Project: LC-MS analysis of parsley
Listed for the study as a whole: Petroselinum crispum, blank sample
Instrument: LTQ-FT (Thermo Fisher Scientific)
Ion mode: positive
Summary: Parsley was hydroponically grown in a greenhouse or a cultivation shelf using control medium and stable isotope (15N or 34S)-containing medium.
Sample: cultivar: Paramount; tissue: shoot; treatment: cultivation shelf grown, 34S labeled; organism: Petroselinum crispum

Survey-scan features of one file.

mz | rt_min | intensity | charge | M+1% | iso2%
677.198 | 45.82 | 4.1e4 | - | - | -
711.285 | 45.82 | 3.9e4 | - | - | -
243.101 | 45.82 | 3.6e4 | - | - | -
783.196 | 45.86 | 8.5e4 | - | - | -
683.384 | 45.86 | 8.0e4 | - | - | -
467.094 | 45.86 | 5.3e4 | - | - | -
677.018 | 45.86 | 3.6e4 | - | - | -
419.189 | 45.86 | 3.5e4 | - | - | -
729.275 | 45.86 | 3.3e4 | - | - | -
771.401 | 45.90 | 1.4e5 | 1 | 45 | -
883.249 | 45.95 | 2.1e5 | 1 | 39 | -
1023.292 | 45.95 | 7.5e4 | - | - | -
813.199 | 45.95 | 2.9e4 | - | - | -
693.277 | 45.99 | 2.1e5 | 1 | 36 | -
463.123 | 45.99 | 1.5e5 | 1 | 31 | -
538.218 | 45.99 | 1.0e5 | - | - | -
769.384 | 45.99 | 7.6e4 | 1 | 35 | -
677.283 | 45.99 | 5.8e4 | - | - | -
503.323 | 45.99 | 4.8e4 | - | - | -
709.274 | 45.99 | 3.2e4 | - | - | -
287.054 | 45.99 | 2.9e4 | - | - | -
545.187 | 46.04 | 6.9e4 | - | - | -
593.282 | 46.04 | 5.5e4 | - | - | -
520.468 | 46.04 | 2.9e4 | - | - | -
633.234 | 46.04 | 2.6e4 | - | - | -
346.128 | 46.09 | 1.1e5 | - | - | -
1065.309 | 46.09 | 6.4e4 | 1 | 54 | -
513.253 | 46.09 | 5.6e4 | - | - | -
488.178 | 46.09 | 5.0e4 | - | - | -
785.374 | 46.09 | 2.6e4 | - | - | -
307.102 | 46.14 | 8.9e4 | - | - | -
542.215 | 46.14 | 3.8e4 | - | - | -
425.091 | 46.14 | 3.5e4 | - | - | -
699.378 | 46.20 | 1.3e5 | 1 | 32 | -
589.191 | 46.20 | 6.3e4 | - | - | -
667.255 | 46.20 | 3.1e4 | - | - | -
903.219 | 46.25 | 1.4e5 | 1 | 43 | -
398.218 | 46.25 | 5.3e4 | - | - | -
409.204 | 46.25 | 2.6e4 | - | - | -
697.160 | 46.30 | 2.1e5 | 1 | 34 | -
